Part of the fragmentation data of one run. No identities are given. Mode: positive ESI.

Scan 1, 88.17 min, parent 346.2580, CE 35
mz: 107.0582 111.0650 136.8969 147.1904 166.9620 175.1732 183.1662 189.1060 195.0195 197.0241 203.2176 209.0872 211.1151 221.0197 225.1931 227.2126 235.1593 236.2204 243.1090 250.0314 252.9494 269.2345 275.1916 281.2532 287.2337 295.3369 308.2308 310.2365 314.9072 323.8497 325.6730 328.2835 329.1028 343.0471
relative abundance: 3.65 4.14 8.24 10.15 8.80 3.67 10.46 7.06 9.89 5.25 3.53 6.20 10.01 10.66 10.99 3.13 5.80 8.68 3.02 6.08 4.36 6.14 10.97 9.48 3.23 3.93 3.43 20.63 10.98 5.26 6.82 100.00 29.76 4.65

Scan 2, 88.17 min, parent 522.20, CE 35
mz: 183.9099 196.8253 249.1575 260.9018 263.1944 264.7500 268.2548 297.2969 297.9512 309.3516 349.8759 357.1167 389.7918 400.2231 408.7639 418.7258 425.7355 432.2580 446.5067 452.4246 461.0046 461.7171 473.3459 476.2517 478.3349 486.5584 499.3419 503.1678 503.7758 504.4389 505.0991 512.5275
relative abundance: 44.78 21.83 22.69 27.83 23.73 33.79 8.58 16.14 26.03 98.73 7.65 16.59 35.77 43.31 37.65 11.24 21.17 15.37 46.53 29.59 100.00 11.94 13.96 25.51 8.59 46.58 54.49 64.01 92.33 49.61 48.44 52.69

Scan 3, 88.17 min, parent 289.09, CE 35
mz: 127.0199 154.8039 172.1297 179.0699 180.9319 191.0349 195.2151 199.0263 219.1827 222.9825 225.1135 227.2593 229.0092 234.7757 240.8578 243.0444 244.9146 253.0497 258.0328 271.1012 280.2214
relative abundance: 70.75 3.91 6.18 9.91 16.15 3.73 5.82 3.30 5.18 24.29 6.09 9.22 7.19 13.94 13.00 19.31 4.58 42.24 3.37 100.00 16.86

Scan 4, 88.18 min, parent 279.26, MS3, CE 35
mz: 84.8916 90.9025 95.1538 96.9966 107.1935 108.8639 111.2968 112.7150 130.8221 136.8798 139.3174 145.1899 148.9571 151.2699 154.9001 161.1541 165.0759 167.1174 169.0480 173.1287 179.5173 182.8006 193.0057 195.1080 195.8717 196.9088 201.1427 203.2151 219.0370 221.3472 231.2633 233.3961 235.1373 237.3464 243.3046 261.2799
relative abundance: 4.56 5.69 14.22 6.45 14.29 7.50 5.79 5.40 9.03 5.17 5.65 5.53 12.37 3.12 4.36 8.46 8.40 4.06 6.02 5.69 4.28 12.57 8.82 4.21 5.08 7.51 15.41 17.46 13.59 27.05 3.70 3.96 9.18 14.20 12.00 100.00

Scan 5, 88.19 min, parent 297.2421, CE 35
mz: 197.0921 211.1139 213.1028 239.1209 251.1559 261.2345 279.2519
relative abundance: 4.86 3.25 4.19 11.27 3.92 7.18 100.00

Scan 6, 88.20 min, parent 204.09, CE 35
mz: 95.8846 110.0147 113.8820 125.9052 137.9946 143.9030 149.9833 156.0200 161.9745 167.9923 185.9898
relative abundance: 17.74 3.42 69.68 19.97 33.81 15.77 11.36 21.89 3.39 100.00 34.99

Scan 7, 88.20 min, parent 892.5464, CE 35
mz: 417.3181 593.4218 659.2227 763.9672 769.1105 771.3770 779.2355 800.6684 831.4409 875.1603
relative abundance: 3.53 3.70 3.31 3.43 6.46 3.61 5.63 4.03 3.12 100.00

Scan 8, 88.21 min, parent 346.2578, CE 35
mz: 115.0687 141.0672 149.1599 153.1075 157.1248 167.1965 168.9735 179.1706 181.1809 183.2210 185.2355 190.9937 196.8847 201.0706 211.1047 223.1796 233.0450 235.0624 241.2843 243.2757 245.2159 253.1530 266.7452 275.1815 279.2206 309.1145 314.8264 328.3230 329.1507
relative abundance: 10.52 15.54 3.12 5.26 4.75 10.49 17.58 26.64 7.32 12.90 15.19 4.83 3.09 4.18 12.92 4.10 5.47 4.18 20.56 14.53 7.30 16.74 7.42 20.03 68.46 11.74 4.18 100.00 4.73

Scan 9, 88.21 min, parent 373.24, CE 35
mz: 140.8813 173.0344 175.1474 181.0736 188.8680 196.8698 200.1140 200.9630 221.2772 225.1350 226.2484 228.9836 230.9397 265.3073 269.3256 279.2383 281.2505 283.2343 292.2046 295.3614 299.1564 313.3545 324.6989 338.3582 339.2516 341.7895 342.6780 355.2315 356.4018
relative abundance: 4.75 16.20 4.70 3.16 3.39 4.69 6.77 3.65 3.39 5.66 5.61 7.32 4.06 9.74 6.12 30.40 12.66 6.13 5.58 3.29 3.76 8.78 3.77 4.60 7.43 8.18 11.77 100.00 8.92

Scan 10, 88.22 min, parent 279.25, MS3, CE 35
mz: 108.5687 111.1581 120.9977 123.1000 125.1641 131.0435 132.9212 139.7299 149.2314 161.1425 162.8437 165.3986 169.0868 179.3397 187.0572 191.4147 197.7345 203.0324 221.0266 231.0218 243.0585 261.2017
relative abundance: 12.89 7.11 6.95 5.63 3.78 6.10 5.23 25.95 30.83 4.16 18.76 8.05 8.92 16.26 12.67 6.94 5.63 51.61 68.85 14.36 62.89 100.00

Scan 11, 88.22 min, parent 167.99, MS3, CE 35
mz: 99.0271 109.9648 121.9600 126.0975 127.0062 138.0062 150.0573
relative abundance: 6.65 78.52 24.40 68.41 7.77 16.44 100.00

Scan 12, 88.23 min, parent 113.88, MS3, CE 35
mz: 95.9399
relative abundance: 100.00

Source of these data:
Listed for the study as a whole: food metagenome, blank sample
MS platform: LTQ-FT (Thermo Fisher Scientific)
Sample: food: Honey; organism: food metagenome
Data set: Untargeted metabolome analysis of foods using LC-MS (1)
